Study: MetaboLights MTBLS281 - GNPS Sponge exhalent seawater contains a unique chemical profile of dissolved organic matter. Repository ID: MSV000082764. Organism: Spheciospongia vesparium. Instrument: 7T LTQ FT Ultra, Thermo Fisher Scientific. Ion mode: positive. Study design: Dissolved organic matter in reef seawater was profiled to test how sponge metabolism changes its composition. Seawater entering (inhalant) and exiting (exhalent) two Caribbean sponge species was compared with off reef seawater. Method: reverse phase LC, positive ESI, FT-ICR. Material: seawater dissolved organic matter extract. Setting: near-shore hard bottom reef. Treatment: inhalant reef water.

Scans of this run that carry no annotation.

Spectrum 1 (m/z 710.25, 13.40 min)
#|mz|Height
1|446.1422|0.22
2|630.1321|0.10
3|648.2983|0.19
4|656.5298|0.07
5|666.2562|0.39
6|673.7482|0.09
7|674.2682|0.10
8|691.2932|0.24
9|692.1322|1.00
10|693.1622|0.15

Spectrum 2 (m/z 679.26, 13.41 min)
#|mz|Height
1|617.3435|0.09
2|634.8157|0.04
3|635.4031|0.07
4|642.3007|0.09
5|643.1370|0.18
6|643.9709|0.08
7|647.4296|0.04
8|660.2158|0.24
9|661.2741|1.00
10|662.2213|0.07

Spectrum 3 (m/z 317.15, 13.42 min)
#|mz|Height
1|219.0437|0.02
2|254.9644|0.02
3|257.0571|0.04
4|271.0446|0.11
5|272.0729|0.02
6|273.0003|0.03
7|281.0229|0.05
8|289.1642|0.34
9|299.0332|1.00
10|300.1675|0.04

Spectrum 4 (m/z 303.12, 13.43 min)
#|mz|Height
1|243.1527|0.10
2|257.0675|0.12
3|258.0007|0.03
4|259.2006|0.07
5|261.0455|0.07
6|267.0798|0.08
7|275.0502|0.13
8|284.0603|0.05
9|285.0718|1.00
10|286.0579|0.07

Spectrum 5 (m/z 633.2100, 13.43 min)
#|mz|Height
1|532.2839|0.13
2|571.0959|0.10
3|587.4487|0.09
4|589.3507|0.25
5|596.5879|0.09
6|597.4181|0.15
7|601.1902|0.13
8|614.3163|0.52
9|615.1278|1.00
10|616.2249|0.11

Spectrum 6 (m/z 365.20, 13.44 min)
#|mz|Height
1|110.9785|0.07
2|233.0073|0.41
3|233.9622|0.13
4|301.0493|0.09
5|319.0630|0.11
6|320.2473|0.11
7|329.1962|0.16
8|346.2181|0.27
9|347.1293|1.00
10|347.9552|0.14

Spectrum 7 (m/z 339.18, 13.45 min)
#|mz|Height
1|267.1166|0.03
2|279.1564|0.04
3|293.0778|0.18
4|294.1550|0.07
5|295.1919|0.05
6|303.1266|0.14
7|307.1031|0.07
8|311.2533|0.03
9|321.1118|1.00
10|322.0544|0.10

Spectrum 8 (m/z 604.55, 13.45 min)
#|mz|Height
1|532.3580|0.07
2|541.1381|0.07
3|550.1263|0.07
4|558.0903|0.08
5|559.3114|0.13
6|560.1246|0.10
7|568.1658|0.10
8|569.2133|0.16
9|586.0916|1.00
10|587.0982|0.46

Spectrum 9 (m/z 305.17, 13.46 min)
#|mz|Height
1|241.2351|0.06
2|245.2054|0.08
3|259.1285|0.16
4|262.2860|0.05
5|269.1233|0.13
6|272.9980|0.08
7|277.1534|0.08
8|287.0748|1.00
9|288.1382|0.08
10|305.1694|0.10

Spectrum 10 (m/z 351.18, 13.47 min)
#|mz|Height
1|287.1743|0.04
2|291.1305|0.07
3|297.1105|0.03
4|305.1249|0.12
5|306.1439|0.09
6|315.0892|0.13
7|319.0354|0.04
8|323.0395|0.06
9|333.0549|1.00
10|334.1109|0.05

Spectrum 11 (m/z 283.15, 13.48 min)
#|mz|Height
1|221.1816|0.04
2|223.0947|0.07
3|237.0297|0.14
4|239.1189|0.09
5|241.1615|0.05
6|247.2019|0.11
7|255.1241|0.25
8|264.3300|0.04
9|265.0476|1.00
10|266.1868|0.07

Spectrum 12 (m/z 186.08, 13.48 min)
#|mz|Height
1|88.0154|0.04
2|98.0265|0.04
3|126.0280|0.22
4|126.9737|0.04
5|138.0754|0.06
6|140.0989|0.09
7|141.9752|0.04
8|143.9703|0.24
9|155.9970|0.06
10|167.9924|1.00

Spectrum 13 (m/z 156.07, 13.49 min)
#|mz|Height
1|96.0524|0.12
2|96.9249|0.06
3|100.0306|0.09
4|109.1332|0.05
5|109.9322|0.25
6|110.8662|0.04
7|113.9598|0.92
8|128.1050|0.19
9|137.9706|1.00
10|139.0536|0.07

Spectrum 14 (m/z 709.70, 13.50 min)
#|mz|Height
1|612.2659|0.05
2|646.1838|0.05
3|655.1481|0.05
4|665.3830|0.15
5|671.8322|0.05
6|672.9210|0.11
7|673.8679|0.06
8|676.1406|0.05
9|691.2259|1.00
10|692.1081|0.34

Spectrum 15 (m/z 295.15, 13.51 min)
#|mz|Height
1|217.1435|0.05
2|231.0458|0.07
3|235.0160|0.09
4|237.0215|0.05
5|249.0119|0.16
6|250.9568|0.04
7|253.1339|0.06
8|259.2314|0.14
9|267.1001|0.06
10|277.0141|1.00

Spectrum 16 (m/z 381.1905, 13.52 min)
#|mz|Height
1|303.3027|0.04
2|321.2611|0.05
3|327.2311|0.04
4|335.1633|0.13
5|336.1081|0.04
6|337.1032|0.04
7|345.0253|0.24
8|353.2417|0.09
9|363.1091|1.00
10|364.1743|0.17

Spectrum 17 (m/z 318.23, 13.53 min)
#|mz|Height
1|130.9384|0.47
2|248.2827|0.05
3|256.0584|0.15
4|258.2355|0.07
5|272.1584|0.11
6|274.0466|0.07
7|282.0335|0.14
8|286.2345|0.06
9|300.1040|1.00
10|301.1024|0.14

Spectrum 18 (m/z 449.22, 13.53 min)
#|mz|Height
1|385.0784|0.10
2|387.3322|0.07
3|402.9981|0.10
4|404.2263|0.08
5|405.1877|0.06
6|413.1223|0.25
7|421.0630|0.06
8|430.1100|0.16
9|431.0748|1.00
10|432.0684|0.15

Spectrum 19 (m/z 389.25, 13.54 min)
#|mz|Height
1|329.0589|0.05
2|331.2604|0.04
3|341.1902|0.06
4|343.0617|0.11
5|344.1541|0.04
6|345.1693|0.09
7|352.9874|0.14
8|371.0816|1.00
9|372.0784|0.09
10|389.2450|0.97

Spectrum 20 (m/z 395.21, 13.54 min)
#|mz|Height
1|317.2578|0.04
2|321.1363|0.04
3|331.1631|0.04
4|349.0150|0.14
5|350.0944|0.09
6|351.1489|0.05
7|359.0796|0.16
8|363.0671|0.04
9|377.1384|1.00
10|378.1788|0.14

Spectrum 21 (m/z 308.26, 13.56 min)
#|mz|Height
1|97.9870|0.15
2|115.9303|0.62
3|184.0986|0.70
4|222.2122|0.14
5|262.1998|0.19
6|263.0109|0.42
7|264.1302|0.14
8|266.1697|0.15
9|290.1146|1.00
10|291.0794|0.32

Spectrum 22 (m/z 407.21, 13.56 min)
#|mz|Height
1|345.3102|0.07
2|347.1554|0.09
3|361.1974|0.17
4|362.2340|0.06
5|363.0956|0.09
6|371.2988|0.17
7|379.2198|0.07
8|388.3491|0.11
9|389.0527|1.00
10|390.1249|0.12

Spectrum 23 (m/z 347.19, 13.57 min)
#|mz|Height
1|283.1222|0.05
2|287.1761|0.06
3|301.0681|0.19
4|303.1169|0.07
5|305.1325|0.05
6|311.0342|0.16
7|319.1999|0.07
8|328.2171|0.04
9|329.1082|1.00
10|330.2243|0.10

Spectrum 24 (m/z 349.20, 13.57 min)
#|mz|Height
1|285.2485|0.06
2|295.2645|0.03
3|303.1268|0.14
4|304.1322|0.05
5|305.1113|0.07
6|313.0558|0.15
7|320.9609|0.04
8|330.1405|0.06
9|331.1331|1.00
10|332.0644|0.07

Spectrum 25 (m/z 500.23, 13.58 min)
#|mz|Height
1|419.6549|0.06
2|420.2862|0.39
3|440.2432|0.10
4|455.0326|0.09
5|464.2085|0.18
6|465.1224|0.07
7|468.1078|0.19
8|481.3730|0.06
9|482.0902|1.00
10|483.0790|0.33

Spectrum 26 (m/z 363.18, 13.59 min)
#|mz|Height
1|299.1826|0.08
2|303.1374|0.04
3|317.1048|0.12
4|318.1140|0.07
5|319.1847|0.06
6|327.1631|0.18
7|335.1329|0.04
8|344.1786|0.09
9|345.0858|1.00
10|346.2104|0.08

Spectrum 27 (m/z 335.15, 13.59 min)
#|mz|Height
1|257.0995|0.04
2|271.0658|0.06
3|275.2215|0.10
4|289.1585|0.22
5|290.2557|0.04
6|291.1531|0.07
7|299.1630|0.23
8|307.2100|0.06
9|317.0490|1.00
10|318.1189|0.09

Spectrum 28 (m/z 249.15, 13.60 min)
#|mz|Height
1|175.0401|0.05
2|185.0222|0.07
3|187.0273|0.05
4|189.0267|0.14
5|191.0308|0.05
6|203.0413|0.30
7|206.9694|0.05
8|213.0074|0.08
9|221.0297|0.05
10|231.0425|1.00

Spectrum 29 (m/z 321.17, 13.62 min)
#|mz|Height
1|243.1792|0.08
2|261.0386|0.09
3|265.0718|0.08
4|275.0678|0.17
5|285.1204|0.15
6|289.1161|0.04
7|293.0595|0.06
8|303.1320|1.00
9|304.0380|0.04
10|321.1656|0.08

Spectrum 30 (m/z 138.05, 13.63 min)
#|mz|Height
1|80.9496|0.03
2|81.9595|0.06
3|82.9653|0.02
4|95.0447|0.05
5|96.0234|1.00
6|96.9428|0.37
7|110.0955|0.49
8|110.9644|0.02
9|120.0611|0.41
10|123.1265|0.03

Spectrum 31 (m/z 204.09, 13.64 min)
#|mz|Height
1|125.9127|0.54
2|137.9867|0.11
3|144.0154|0.06
4|158.1332|0.03
5|161.1299|0.02
6|162.0083|0.04
7|167.9454|0.38
8|175.9797|0.07
9|185.9342|1.00
10|187.1822|0.02

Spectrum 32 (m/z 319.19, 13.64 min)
#|mz|Height
1|245.1888|0.05
2|255.2276|0.06
3|259.0886|0.05
4|265.1588|0.05
5|273.0730|0.17
6|275.2009|0.08
7|277.0022|0.05
8|283.1453|0.18
9|291.0456|0.07
10|301.0538|1.00

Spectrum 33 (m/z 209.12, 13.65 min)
#|mz|Height
1|120.9796|0.06
2|149.0617|0.13
3|152.9856|0.09
4|163.1980|0.19
5|165.2032|0.10
6|167.0975|0.17
7|173.1266|0.14
8|180.9659|0.12
9|191.0368|1.00
10|192.1075|0.07

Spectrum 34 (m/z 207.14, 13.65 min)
#|mz|Height
1|108.9585|0.05
2|123.0178|0.21
3|149.0658|0.05
4|150.8897|0.08
5|161.0828|0.12
6|163.1569|0.05
7|165.0177|0.14
8|179.0914|0.11
9|189.0085|1.00
10|190.0659|0.05

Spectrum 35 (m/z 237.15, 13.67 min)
#|mz|Height
1|149.1444|0.10
2|159.0626|0.62
3|162.9412|0.09
4|173.1691|0.10
5|177.1263|0.46
6|180.9770|0.23
7|191.1238|0.15
8|195.0297|0.15
9|208.9994|0.13
10|219.0401|1.00

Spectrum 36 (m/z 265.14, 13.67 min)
#|mz|Height
1|187.0535|0.04
2|195.0520|0.04
3|205.2113|0.09
4|219.0707|0.13
5|221.0169|0.05
6|222.9836|0.05
7|229.2185|0.08
8|237.0673|0.10
9|247.0966|1.00
10|248.0862|0.05

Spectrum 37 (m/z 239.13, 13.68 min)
#|mz|Height
1|133.0916|0.04
2|137.0554|0.06
3|153.1473|0.06
4|155.1457|0.05
5|179.0233|0.09
6|193.0791|0.12
7|196.9875|0.12
8|203.1249|0.09
9|211.0266|0.06
10|221.0377|1.00

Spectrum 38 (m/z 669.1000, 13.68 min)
#|mz|Height
1|588.1616|0.09
2|607.2508|0.08
3|615.2282|0.11
4|623.2739|0.09
5|632.2775|0.15
6|633.1700|0.16
7|635.8166|0.07
8|637.1015|0.08
9|650.1397|0.63
10|651.1349|1.00

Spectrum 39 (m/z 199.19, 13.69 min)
#|mz|Height
1|97.0185|0.10
2|98.0269|0.10
3|122.0292|0.11
4|149.1369|0.13
5|154.9876|0.08
6|156.9400|0.12
7|157.8657|0.17
8|171.0212|0.14
9|181.0031|1.00
10|182.0184|0.08

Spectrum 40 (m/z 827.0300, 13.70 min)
#|mz|Height
1|611.1363|0.15
2|682.2549|0.15
3|719.0590|0.17
4|753.2797|0.20
5|782.8731|0.33
6|783.6443|0.16
7|790.1536|0.27
8|791.2710|0.18
9|808.2440|1.00
10|809.2377|0.96

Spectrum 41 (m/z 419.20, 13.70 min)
#|mz|Height
1|345.1114|0.04
2|355.0788|0.08
3|357.1956|0.05
4|358.0674|0.04
5|373.0777|0.16
6|374.0517|0.06
7|375.1727|0.08
8|383.0725|0.16
9|401.1624|1.00
10|402.2369|0.12

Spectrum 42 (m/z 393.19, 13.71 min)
#|mz|Height
1|313.1196|0.07
2|329.0909|0.07
3|331.1908|0.07
4|339.1203|0.04
5|347.1777|0.09
6|348.0525|0.07
7|349.2626|0.05
8|357.2608|0.13
9|375.1041|1.00
10|376.2430|0.12

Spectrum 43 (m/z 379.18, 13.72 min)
#|mz|Height
1|315.1404|0.11
2|319.1133|0.07
3|321.1696|0.04
4|333.1260|0.21
5|334.1053|0.11
6|343.1119|0.17
7|347.1546|0.05
8|360.2900|0.09
9|361.0845|1.00
10|361.9787|0.06

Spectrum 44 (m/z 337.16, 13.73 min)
#|mz|Height
1|277.1007|0.08
2|283.0793|0.07
3|291.0428|0.19
4|292.1895|0.10
5|292.9756|0.06
6|301.1117|0.20
7|305.2068|0.06
8|318.3278|0.09
9|319.0790|1.00
10|320.1104|0.08

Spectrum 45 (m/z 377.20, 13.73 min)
#|mz|Height
1|313.1497|0.05
2|317.1304|0.05
3|331.0910|0.22
4|332.1254|0.06
5|333.0724|0.07
6|341.1062|0.17
7|349.1136|0.05
8|358.3004|0.14
9|359.1261|1.00
10|360.0954|0.06

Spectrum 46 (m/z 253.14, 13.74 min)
#|mz|Height
1|192.9603|0.12
2|195.0956|0.07
3|197.0673|0.09
4|207.1646|0.15
5|216.9946|0.12
6|221.0399|0.05
7|225.1651|0.06
8|234.1272|0.04
9|235.1196|1.00
10|236.0496|0.05

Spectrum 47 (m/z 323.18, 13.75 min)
#|mz|Height
1|235.0825|0.43
2|245.1581|0.05
3|259.0984|0.05
4|263.1657|0.08
5|277.0571|0.13
6|278.1537|0.05
7|279.1541|0.07
8|287.0192|0.25
9|305.0728|1.00
10|305.9839|0.05

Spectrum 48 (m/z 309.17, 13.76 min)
#|mz|Height
1|244.9926|0.03
2|249.0950|0.05
3|263.1093|0.14
4|265.1689|0.02
5|267.2442|0.04
6|273.0774|0.12
7|281.2206|0.04
8|290.1837|0.04
9|291.1079|1.00
10|292.0158|0.06

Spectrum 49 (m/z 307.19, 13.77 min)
#|mz|Height
1|243.0112|0.07
2|245.1874|0.04
3|247.1673|0.07
4|261.0095|0.15
5|262.1889|0.05
6|263.1549|0.08
7|271.0029|0.16
8|278.9958|0.05
9|289.1067|1.00
10|290.0929|0.08

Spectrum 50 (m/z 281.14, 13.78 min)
#|mz|Height
1|221.1994|0.07
2|235.0825|0.15
3|236.0228|0.05
4|237.0030|0.04
5|239.1039|0.06
6|245.2184|0.11
7|249.0001|0.06
8|253.1694|0.07
9|263.0367|1.00
10|264.1277|0.07

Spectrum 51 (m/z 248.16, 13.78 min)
#|mz|Height
1|149.8818|0.04
2|188.0664|0.07
3|189.1711|0.09
4|190.0449|0.28
5|192.2052|0.06
6|202.0181|0.14
7|206.0378|0.14
8|220.1550|0.20
9|230.0995|1.00
10|231.1114|0.11

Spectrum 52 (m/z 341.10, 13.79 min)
#|mz|Height
1|242.8984|0.38
2|249.0714|0.13
3|260.9495|0.90
4|277.0744|0.12
5|281.0069|0.27
6|295.0510|0.29
7|296.0800|0.12
8|297.1351|0.13
9|305.0603|0.13
10|323.0692|1.00

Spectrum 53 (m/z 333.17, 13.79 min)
#|mz|Height
1|259.0516|0.06
2|273.1069|0.09
3|286.9776|0.18
4|288.0342|0.05
5|289.1227|0.04
6|297.0027|0.20
7|301.2674|0.06
8|305.0407|0.07
9|315.1296|1.00
10|316.0942|0.07

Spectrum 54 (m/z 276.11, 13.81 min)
#|mz|Height
1|204.0523|0.13
2|205.1266|0.14
3|218.1744|0.12
4|230.0717|0.20
5|232.0481|0.09
6|233.0848|0.16
7|234.1488|0.13
8|257.1551|0.08
9|258.0230|1.00
10|259.0323|0.09

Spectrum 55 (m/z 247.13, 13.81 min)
#|mz|Height
1|177.0091|0.07
2|187.1484|0.04
3|189.0781|1.00
4|190.9793|0.08
5|201.1151|0.10
6|203.0495|0.04
7|204.9620|0.05
8|219.0926|0.09
9|229.0035|0.66
10|230.0459|0.03

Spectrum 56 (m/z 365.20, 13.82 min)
#|mz|Height
1|239.1257|0.03
2|303.1032|0.04
3|319.1198|0.20
4|320.0073|0.05
5|321.0243|0.04
6|328.0602|0.04
7|329.0255|0.19
8|346.0497|0.11
9|347.1044|1.00
10|348.0125|0.13

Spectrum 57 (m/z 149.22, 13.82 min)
#|mz|Height
1|79.0000|0.01
2|93.0831|0.35
3|105.0352|0.06
4|107.1039|0.35
5|108.0534|0.09
6|109.0285|0.06
7|113.1193|0.05
8|121.0120|1.00
9|130.9765|0.47
10|132.8478|0.09

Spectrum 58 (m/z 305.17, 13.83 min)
#|mz|Height
1|241.1338|0.05
2|245.1334|0.10
3|259.0536|0.15
4|261.1763|0.08
5|262.0684|0.08
6|269.0777|0.16
7|277.1003|0.05
8|286.1455|0.05
9|287.0219|1.00
10|288.1102|0.07

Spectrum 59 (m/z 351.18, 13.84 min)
#|mz|Height
1|287.1989|0.07
2|291.1186|0.05
3|297.2921|0.04
4|305.1521|0.14
5|306.2593|0.06
6|307.1664|0.05
7|315.1237|0.19
8|332.1644|0.08
9|333.0292|1.00
10|334.1998|0.07

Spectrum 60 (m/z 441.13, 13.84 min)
#|mz|Height
1|377.1490|0.14
2|387.1691|0.05
3|395.1235|0.15
4|396.0388|0.06
5|397.0827|0.05
6|404.4277|0.04
7|405.1154|0.30
8|422.2649|0.39
9|423.1462|1.00
10|423.9792|0.09

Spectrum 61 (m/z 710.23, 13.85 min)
#|mz|Height
1|433.1043|0.07
2|648.1607|0.14
3|657.0463|0.09
4|663.2484|0.10
5|665.9898|0.17
6|673.6255|0.09
7|674.3320|0.21
8|675.1721|0.13
9|692.1527|1.00
10|692.9305|0.30

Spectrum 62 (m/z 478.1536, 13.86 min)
#|mz|Height
1|413.2088|0.03
2|431.1599|0.02
3|432.1008|0.03
4|433.0656|0.04
5|441.1646|0.04
6|442.0717|0.49
7|442.9269|0.02
8|459.0975|0.19
9|460.0128|1.00
10|461.2074|0.05

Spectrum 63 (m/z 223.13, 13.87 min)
#|mz|Height
1|124.9057|0.17
2|138.9729|1.00
3|149.0772|0.04
4|163.0582|0.15
5|167.0411|0.09
6|176.9275|0.13
7|179.0288|0.04
8|181.1662|0.07
9|195.0959|0.11
10|205.0229|0.55

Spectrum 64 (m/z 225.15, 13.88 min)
#|mz|Height
1|141.0370|0.08
2|165.0164|0.09
3|179.0216|0.11
4|179.8701|0.08
5|181.0836|0.04
6|182.9345|0.09
7|189.1109|0.07
8|197.0709|0.14
9|206.9981|1.00
10|208.1320|0.05

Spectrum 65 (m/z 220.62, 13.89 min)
#|mz|Height
1|161.1800|0.09
2|174.0520|0.12
3|175.1717|0.18
4|177.0948|0.10
5|178.0416|0.09
6|179.0655|0.13
7|192.1206|0.08
8|193.1073|0.17
9|202.0815|0.48
10|202.9644|1.00

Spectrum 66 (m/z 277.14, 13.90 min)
#|mz|Height
1|189.1216|0.04
2|217.1286|0.08
3|219.0704|0.04
4|231.0907|0.21
5|231.9911|0.04
6|233.0513|0.07
7|235.0288|0.12
8|241.0152|0.13
9|249.0465|0.11
10|259.0322|1.00

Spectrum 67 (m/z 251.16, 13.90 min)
#|mz|Height
1|176.9821|0.05
2|187.0718|0.06
3|191.0273|0.08
4|205.0140|0.18
5|206.9993|0.04
6|209.1195|0.04
7|215.1670|0.12
8|223.1713|0.08
9|233.0655|1.00
10|233.9837|0.04

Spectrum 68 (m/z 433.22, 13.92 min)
#|mz|Height
1|305.2201|0.06
2|355.0920|0.04
3|369.2514|0.10
4|387.1992|0.17
5|388.1601|0.09
6|397.1633|0.16
7|405.2383|0.06
8|414.2303|0.07
9|415.0874|1.00
10|416.1514|0.13

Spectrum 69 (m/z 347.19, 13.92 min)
#|mz|Height
1|247.0083|0.04
2|283.0685|0.05
3|287.1556|0.08
4|289.1206|0.05
5|301.1700|0.11
6|303.2906|0.07
7|311.0980|0.15
8|319.1357|0.06
9|329.0795|1.00
10|330.1829|0.05

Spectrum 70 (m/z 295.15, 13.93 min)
#|mz|Height
1|231.1393|0.05
2|235.1509|0.08
3|249.1586|0.13
4|251.0903|0.05
5|253.0067|0.06
6|259.0061|0.15
7|262.9561|0.05
8|267.0677|0.07
9|277.0155|1.00
10|278.0151|0.10

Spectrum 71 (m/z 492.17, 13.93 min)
#|mz|Height
1|429.1553|0.06
2|429.9788|0.03
3|441.9515|0.11
4|446.1703|0.07
5|447.2057|0.03
6|456.1974|0.09
7|457.2545|0.02
8|473.1478|0.06
9|474.0754|1.00
10|474.9008|0.12

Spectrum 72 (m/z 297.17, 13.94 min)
#|mz|Height
1|237.1175|0.13
2|239.0260|0.06
3|251.0530|0.14
4|252.1372|0.05
5|253.0774|0.08
6|261.0100|0.16
7|265.1716|0.04
8|269.0678|0.09
9|279.0380|1.00
10|280.1361|0.12

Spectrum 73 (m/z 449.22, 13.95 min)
#|mz|Height
1|385.0043|0.11
2|389.1828|0.07
3|403.0364|0.11
4|404.0682|0.05
5|405.0258|0.11
6|413.1753|0.18
7|430.1081|0.08
8|431.0437|1.00
9|431.7530|0.09
10|432.2867|0.08

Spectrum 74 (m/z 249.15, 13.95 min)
#|mz|Height
1|161.0746|0.13
2|189.1325|0.10
3|191.1315|0.05
4|203.0557|0.16
5|205.1999|0.06
6|207.0009|0.09
7|212.9621|0.08
8|220.9774|0.09
9|231.0301|1.00
10|232.0665|0.07

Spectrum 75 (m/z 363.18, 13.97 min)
#|mz|Height
1|291.1364|0.03
2|299.1285|0.07
3|303.1586|0.04
4|317.1592|0.16
5|318.2290|0.09
6|319.1542|0.03
7|327.1125|0.18
8|344.1832|0.20
9|345.0511|1.00
10|346.2054|0.09

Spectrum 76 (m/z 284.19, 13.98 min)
#|mz|Height
1|210.1110|0.05
2|212.2329|0.01
3|224.0529|0.03
4|237.9089|0.03
5|239.0993|1.00
6|241.1317|0.02
7|252.0569|0.02
8|256.2374|0.04
9|266.0593|0.24
10|267.0426|0.17

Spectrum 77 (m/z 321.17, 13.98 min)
#|mz|Height
1|257.2148|0.05
2|261.1714|0.08
3|275.0286|0.13
4|276.2218|0.05
5|277.0932|0.10
6|285.0371|0.21
7|289.1289|0.05
8|293.1109|0.06
9|303.0622|1.00
10|304.0753|0.05

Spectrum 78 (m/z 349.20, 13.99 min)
#|mz|Height
1|285.1319|0.05
2|287.1922|0.04
3|289.1294|0.10
4|303.1364|0.14
5|304.1219|0.07
6|305.2278|0.06
7|313.1155|0.15
8|321.2174|0.06
9|331.1331|1.00
10|332.0945|0.07

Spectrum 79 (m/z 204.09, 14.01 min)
#|mz|Height
1|83.9323|0.03
2|125.9120|0.57
3|137.9826|0.12
4|144.0939|0.05
5|162.1927|0.05
6|167.9256|0.27
7|175.9548|0.14
8|186.0004|1.00
9|187.0063|0.05
10|189.0439|0.03

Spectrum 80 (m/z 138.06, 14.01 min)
#|mz|Height
1|55.9598|0.08
2|68.9377|0.14
3|95.0301|0.27
4|95.9001|1.00
5|106.1138|0.03
6|110.0036|0.59
7|119.9745|0.76
8|120.9320|0.37

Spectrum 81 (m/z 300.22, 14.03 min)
#|mz|Height
1|174.0422|0.05
2|208.1221|0.03
3|226.0773|0.42
4|240.1444|1.00
5|255.0344|0.03
6|256.1192|0.02
7|257.0863|0.02
8|272.1016|0.03
9|282.0566|0.24
10|283.1789|0.07

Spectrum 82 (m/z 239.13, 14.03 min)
#|mz|Height
1|137.0664|0.07
2|152.9826|0.05
3|162.9515|0.04
4|179.0487|0.12
5|181.0659|0.04
6|193.0770|0.09
7|196.9942|0.18
8|203.0268|0.05
9|211.0700|0.10
10|221.0142|1.00

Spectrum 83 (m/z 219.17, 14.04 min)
#|mz|Height
1|159.0829|0.06
2|161.1015|0.06
3|162.9812|0.03
4|173.0308|0.07
5|176.9493|0.07
6|186.9056|0.03
7|191.0677|0.08
8|200.9797|0.26
9|202.0378|0.03
10|203.0494|1.00

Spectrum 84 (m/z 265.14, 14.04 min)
#|mz|Height
1|149.0363|0.04
2|205.1396|0.10
3|207.0927|0.04
4|219.0310|0.14
5|221.0671|0.04
6|222.9877|0.09
7|229.2057|0.08
8|237.0451|0.12
9|247.0187|1.00
10|248.0573|0.06

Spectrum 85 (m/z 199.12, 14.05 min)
#|mz|Height
1|80.9872|0.06
2|82.9718|0.05
3|93.0023|0.08
4|96.9658|0.05
5|104.9758|0.04
6|106.9346|0.08
7|120.9966|0.07
8|147.0851|0.16
9|149.1158|1.00
10|181.0321|0.22

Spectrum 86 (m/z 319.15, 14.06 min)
#|mz|Height
1|255.1341|0.04
2|257.0929|0.04
3|259.0341|0.04
4|273.0633|0.14
5|275.0808|0.05
6|277.0090|0.05
7|283.0116|0.14
8|291.1156|0.04
9|301.1009|1.00
10|302.1830|0.04

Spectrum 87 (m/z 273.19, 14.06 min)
#|mz|Height
1|138.1080|0.04
2|145.9938|0.07
3|162.0772|0.03
4|212.1040|0.17
5|213.0574|1.00
6|226.9756|0.12
7|229.0142|0.03
8|245.1818|0.10
9|255.0386|0.53
10|256.0213|0.05

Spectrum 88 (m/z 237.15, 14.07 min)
#|mz|Height
1|163.1988|0.06
2|173.0908|0.10
3|177.1809|0.22
4|179.0597|0.05
5|181.1156|0.08
6|191.0699|0.18
7|193.0610|0.16
8|194.9808|0.13
9|209.1271|0.10
10|219.0247|1.00

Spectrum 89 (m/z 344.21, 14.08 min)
#|mz|Height
1|130.0269|0.03
2|148.0148|0.06
3|212.0561|0.05
4|213.1739|0.03
5|218.0532|0.04
6|284.1530|1.00
7|298.1437|0.20
8|299.1817|0.03
9|326.0584|0.12
10|327.1197|0.03

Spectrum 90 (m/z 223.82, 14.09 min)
#|mz|Height
1|163.0971|0.36
2|165.1022|0.13
3|177.0389|0.30
4|178.1115|0.14
5|180.9721|0.10
6|182.8907|0.13
7|195.0351|0.15
8|205.0630|1.00
9|206.1152|0.64
10|209.0719|0.07

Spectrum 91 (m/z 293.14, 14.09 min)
#|mz|Height
1|233.0811|0.08
2|247.0720|0.17
3|249.1673|0.06
4|251.1005|0.04
5|257.2076|0.14
6|260.9529|0.06
7|265.2175|0.07
8|274.2487|0.09
9|275.0911|1.00
10|275.9308|0.06

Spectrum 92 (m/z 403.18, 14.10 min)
#|mz|Height
1|339.1938|0.09
2|341.1578|0.05
3|343.2106|0.09
4|357.1639|0.18
5|358.0574|0.07
6|359.0456|0.12
7|367.2492|0.22
8|384.3775|0.08
9|385.1136|1.00
10|386.1049|0.10

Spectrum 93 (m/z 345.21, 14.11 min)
#|mz|Height
1|130.0958|0.04
2|148.0177|0.06
3|284.2003|0.69
4|285.1668|1.00
5|298.2873|0.13
6|299.1394|0.29
7|300.0869|0.06
8|301.2912|0.05
9|309.0793|0.07
10|327.1717|0.56

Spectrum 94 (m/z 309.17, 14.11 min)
#|mz|Height
1|249.1513|0.07
2|253.0583|0.04
3|263.0957|0.16
4|264.0663|0.04
5|265.0956|0.05
6|273.2227|0.11
7|281.2386|0.05
8|290.2252|0.05
9|291.0995|1.00
10|292.0718|0.08

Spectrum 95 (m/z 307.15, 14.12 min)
#|mz|Height
1|243.0681|0.07
2|247.1379|0.11
3|249.1550|0.04
4|261.0534|0.16
5|262.0886|0.06
6|263.1935|0.06
7|271.1805|0.15
8|288.1072|0.13
9|289.0724|1.00
10|290.0508|0.07

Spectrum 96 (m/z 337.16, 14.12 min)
#|mz|Height
1|259.0941|0.04
2|273.0234|0.06
3|277.1173|0.05
4|291.1623|0.12
5|292.0790|0.07
6|293.0939|0.04
7|301.1472|0.14
8|309.2271|0.03
9|319.0832|1.00
10|320.1833|0.08

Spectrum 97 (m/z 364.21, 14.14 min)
#|mz|Height
1|220.0931|0.03
2|286.2326|0.21
3|304.2206|0.04
4|318.0987|0.09
5|319.0175|0.08
6|328.1438|0.08
7|329.1374|0.04
8|345.1340|0.10
9|346.2083|1.00
10|347.1886|0.17

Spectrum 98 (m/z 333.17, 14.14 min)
#|mz|Height
1|259.2006|0.04
2|269.1572|0.08
3|271.1645|0.04
4|273.0555|0.11
5|287.0093|0.20
6|289.0583|0.05
7|297.1335|0.20
8|305.1327|0.04
9|315.0469|1.00
10|316.0923|0.05

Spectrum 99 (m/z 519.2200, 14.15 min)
#|mz|Height
1|455.1360|0.09
2|473.2074|0.10
3|474.1163|0.05
4|475.1198|0.09
5|476.1926|0.06
6|483.0912|0.22
7|500.3200|0.13
8|501.1092|1.00
9|502.1863|0.12
10|510.1480|0.05

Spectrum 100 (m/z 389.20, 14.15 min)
#|mz|Height
1|325.1218|0.06
2|327.1433|0.10
3|343.1129|0.10
4|344.0707|0.05
5|345.2946|0.07
6|353.1405|0.17
7|357.1736|0.06
8|361.1277|0.08
9|371.0404|1.00
10|371.8061|0.06

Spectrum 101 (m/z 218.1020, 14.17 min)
#|mz|Height
1|125.9577|0.18
2|140.1003|0.10
3|158.0026|0.17
4|167.9355|0.56
5|176.0775|0.13
6|176.8810|0.15
7|185.9947|0.48
8|190.0822|0.26
9|200.0143|1.00
10|200.9272|0.16

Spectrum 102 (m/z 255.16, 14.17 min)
#|mz|Height
1|173.0338|0.05
2|195.0123|0.06
3|209.0870|0.14
4|210.8985|0.05
5|213.1141|0.08
6|219.1229|0.10
7|227.0071|0.13
8|236.2463|0.05
9|236.9871|1.00
10|238.0824|0.07

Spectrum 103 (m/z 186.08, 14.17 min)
#|mz|Height
1|59.9955|0.05
2|125.9899|0.21
3|126.9624|0.11
4|137.9649|0.07
5|140.8708|0.04
6|141.9914|0.07
7|143.9502|0.27
8|157.9207|0.10
9|168.0072|1.00
10|168.9726|0.08

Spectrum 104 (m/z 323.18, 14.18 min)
#|mz|Height
1|196.1286|0.04
2|259.1561|0.06
3|263.1421|0.05
4|265.0678|0.04
5|277.1743|0.15
6|278.0970|0.05
7|287.2238|0.14
8|295.0751|0.05
9|305.1362|1.00
10|306.0660|0.06

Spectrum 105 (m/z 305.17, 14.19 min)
#|mz|Height
1|241.2179|0.08
2|245.1040|0.07
3|247.0614|0.10
4|259.0485|0.19
5|263.0576|0.07
6|269.2285|0.15
7|277.0512|0.12
8|286.2508|0.08
9|286.9839|1.00
10|288.0100|0.07

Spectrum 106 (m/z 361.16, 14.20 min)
#|mz|Height
1|283.1437|0.06
2|297.0816|0.13
3|301.1042|0.06
4|315.1657|0.23
5|316.1556|0.06
6|317.1457|0.08
7|325.0808|0.22
8|342.1766|0.13
9|343.0823|1.00
10|344.1393|0.07

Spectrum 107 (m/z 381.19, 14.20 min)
#|mz|Height
1|319.0132|0.05
2|321.0108|0.07
3|335.2109|0.11
4|336.1926|0.06
5|337.0940|0.10
6|345.0750|0.11
7|349.0317|0.05
8|353.2264|0.07
9|363.0833|1.00
10|364.0685|0.14

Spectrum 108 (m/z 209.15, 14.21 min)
#|mz|Height
1|109.1121|0.06
2|149.1198|0.10
3|153.0504|0.08
4|163.1614|0.21
5|165.1172|0.05
6|167.0108|0.16
7|181.1399|0.12
8|191.0210|1.00
9|192.2117|0.05
10|194.2248|0.05

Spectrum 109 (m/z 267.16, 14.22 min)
#|mz|Height
1|207.0923|0.05
2|209.1007|0.06
3|221.0013|0.16
4|223.1300|0.09
5|225.0495|0.04
6|231.1178|0.11
7|235.1800|0.04
8|239.0440|0.12
9|249.0462|1.00
10|250.0019|0.06

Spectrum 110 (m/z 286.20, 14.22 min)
#|mz|Height
1|89.9546|0.03
2|159.9946|0.07
3|226.1108|1.00
4|240.0491|0.13
5|241.1178|0.07
6|242.1130|0.04
7|244.1141|0.05
8|258.1339|0.05
9|268.0492|0.33
10|268.9933|0.17

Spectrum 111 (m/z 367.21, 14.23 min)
#|mz|Height
1|287.0591|0.15
2|303.1976|0.09
3|307.1732|0.05
4|321.0186|0.13
5|323.1176|0.09
6|331.2346|0.19
7|334.9961|0.06
8|348.2292|0.10
9|349.0973|1.00
10|350.0391|0.14

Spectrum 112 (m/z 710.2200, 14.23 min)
#|mz|Height
1|627.9631|0.15
2|666.1645|0.43
3|674.2258|0.35
4|674.9022|0.36
5|677.9514|0.16
6|678.4816|0.12
7|691.9246|1.00
8|692.4265|0.42
9|693.0430|0.49
10|694.9658|0.12

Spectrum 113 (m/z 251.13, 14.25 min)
#|mz|Height
1|187.0538|0.06
2|189.1370|0.05
3|191.0121|0.11
4|205.0999|0.16
5|209.1943|0.08
6|215.0375|0.06
7|223.1826|0.07
8|232.0380|0.07
9|233.0772|1.00
10|233.9889|0.09

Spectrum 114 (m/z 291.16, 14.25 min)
#|mz|Height
1|227.1611|0.05
2|231.1391|0.10
3|235.0935|0.04
4|245.1075|0.18
5|247.0350|0.07
6|249.0800|0.07
7|255.1296|0.11
8|263.0898|0.19
9|273.0683|1.00
10|274.0292|0.05

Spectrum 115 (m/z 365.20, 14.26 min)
#|mz|Height
1|301.0628|0.04
2|303.1287|0.03
3|305.1187|0.04
4|319.1196|0.15
5|320.1057|0.08
6|321.1679|0.03
7|329.0802|0.16
8|346.2794|0.12
9|347.0519|1.00
10|348.1102|0.13

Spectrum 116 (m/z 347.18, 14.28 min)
#|mz|Height
1|283.1459|0.07
2|285.2938|0.04
3|287.1866|0.10
4|301.0522|0.19
5|303.0400|0.06
6|311.0750|0.10
7|315.1020|0.04
8|319.0740|0.04
9|329.0377|1.00
10|329.9417|0.06

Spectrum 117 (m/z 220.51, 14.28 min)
#|mz|Height
1|161.1238|0.05
2|175.0755|0.08
3|177.0682|0.08
4|178.2303|0.09
5|179.2014|0.11
6|192.0740|0.14
7|193.0670|0.09
8|202.0372|1.00
9|203.0870|0.47
10|204.1256|0.06

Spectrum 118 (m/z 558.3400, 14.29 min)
#|mz|Height
1|215.1206|0.11
2|495.1677|0.09
3|498.1067|0.08
4|513.1082|0.10
5|514.1801|0.10
6|522.1723|0.10
7|523.1367|0.87
8|526.3398|0.09
9|540.0204|0.87
10|541.1293|1.00
